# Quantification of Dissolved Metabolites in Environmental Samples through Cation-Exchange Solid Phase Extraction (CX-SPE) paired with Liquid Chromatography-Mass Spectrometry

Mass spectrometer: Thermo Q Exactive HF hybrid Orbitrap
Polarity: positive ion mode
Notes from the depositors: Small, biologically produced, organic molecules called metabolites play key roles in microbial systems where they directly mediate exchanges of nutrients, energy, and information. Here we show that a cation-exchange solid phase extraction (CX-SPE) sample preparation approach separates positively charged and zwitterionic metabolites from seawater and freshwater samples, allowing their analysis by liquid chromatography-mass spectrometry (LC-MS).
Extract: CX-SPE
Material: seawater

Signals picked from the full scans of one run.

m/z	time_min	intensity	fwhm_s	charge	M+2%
141.066	5.54	4.4e4	23	-	-
493.327	5.54	2.2e4	28	-	-
258.243	5.54	2.1e4	13	-	-
132.056	5.54	2.1e4	36	-	-
180.113	5.54	2.0e4	15	-	-
217.107	5.54	1.7e4	12	-	-
124.112	5.54	1.5e4	8	-	-
170.097	5.54	1.3e4	8	-	-
61.061	5.56	1.9e4	34	-	-
355.103	5.57	2.0e4	8	-	-
344.228	5.57	1.8e4	22	-	-
182.118	5.59	2.1e4	10	-	-
135.044	5.59	2.0e4	8	-	-
167.045	5.59	1.4e4	9	-	-
181.034	5.60	1.9e4	8	-	-
235.913	5.60	1.5e4	8	-	-
136.994	5.62	5.6e4	27	-	-
227.184	5.62	3.1e4	7	-	-
216.095	5.62	2.5e4	125	-	-
247.166	5.62	2.3e4	71	-	-
84.045	5.62	2.2e4	44	-	-
304.175	5.62	1.6e4	10	-	-
149.071	5.62	1.5e4	6	-	-
536.165	5.62	1.5e4	11	-	-
244.118	5.64	2.1e4	13	-	-
288.144	5.64	2.0e4	16	-	-
358.234	5.64	1.9e4	12	-	-
504.124	5.64	1.9e4	7	-	-
216.124	5.64	1.7e4	7	-	-
436.342	5.64	1.6e4	10	-	-
127.062	5.64	1.4e4	9	-	-
84.064	5.65	8.1e4	355	-	-
126.077	5.65	2.8e4	15	-	-
151.033	5.65	2.3e4	40	-	-
167.118	5.65	2.0e4	33	-	-
383.134	5.65	1.9e4	6	-	-
240.232	5.65	1.7e4	5	-	-
175.098	5.67	2.7e4	39	-	-
281.150	5.67	2.0e4	20	-	-
153.066	5.67	1.9e4	33	-	-
217.089	5.67	1.6e4	7	-	-
354.336	5.67	1.6e4	12	-	-
352.260	5.67	1.6e4	12	-	-
98.090	5.68	6.7e4	7	-	-
218.211	5.68	2.2e4	12	-	-
179.064	5.68	2.1e4	48	-	-
277.155	5.68	1.5e4	7	-	-
318.300	5.70	2.3e4	15	-	-
150.091	5.70	2.3e4	15	-	-
136.076	5.70	2.1e4	42	-	-
475.143	5.70	1.9e4	7	-	-
370.233	5.70	1.8e4	10	-	-
286.201	5.70	1.7e4	24	-	-
316.321	5.70	1.6e4	9	-	-
406.057	5.71	2.0e4	8	-	-
227.212	5.73	8.8e4	412	-	-
411.260	5.73	3.1e4	122	-	-
198.112	5.73	1.7e4	13	-	-
371.229	5.74	2.3e4	19	-	-
280.170	5.74	2.0e4	6	-	-
128.071	5.74	1.9e4	25	-	-
504.124	5.74	1.9e4	5	-	-
401.207	5.74	1.9e4	12	-	-
193.159	5.74	1.9e4	7	-	-
227.240	5.76	2.9e4	15	-	-
178.986	5.76	2.6e4	21	-	-
105.034	5.76	2.2e4	13	-	-
215.088	5.76	2.1e4	7	-	-
370.186	5.76	2.0e4	13	-	-
111.081	5.76	1.7e4	10	-	-
314.179	5.76	1.7e4	7	-	-
132.066	5.78	3.2e4	16	-	-
126.078	5.78	3.1e4	37	-	-
369.101	5.78	2.9e4	42	-	-
506.206	5.78	2.9e4	78	-	-
410.183	5.78	2.6e4	27	-	-
391.190	5.78	2.5e4	38	-	-
195.113	5.78	2.3e4	63	-	-
410.374	5.78	2.2e4	9	-	-
137.082	5.78	1.8e4	7	-	-
225.123	5.78	1.7e4	10	-	-
251.223	5.78	1.3e4	6	-	-
136.051	5.79	5.3e4	21	-	-
540.535	5.79	2.7e4	32	-	-
403.234	5.79	2.7e4	170	-	-
138.969	5.79	2.4e4	37	-	-
98.060	5.79	2.2e4	59	-	-
212.164	5.79	2.1e4	25	-	-
412.992	5.79	1.8e4	5	-	-
366.211	5.81	2.8e4	15	-	-
299.160	5.81	2.8e4	76	-	-
445.667	5.82	2.9e4	32	-	-
154.086	5.82	2.6e4	27	-	-
312.276	5.84	4.9e4	86	-	-
79.042	5.84	3.7e4	123	-	-
141.510	5.84	3.2e4	4	-	-
407.050	5.84	2.8e4	267	-	-
352.162	5.84	2.6e4	6	-	-
464.993	5.84	2.5e4	19	-	-
261.121	5.84	2.3e4	48	-	-
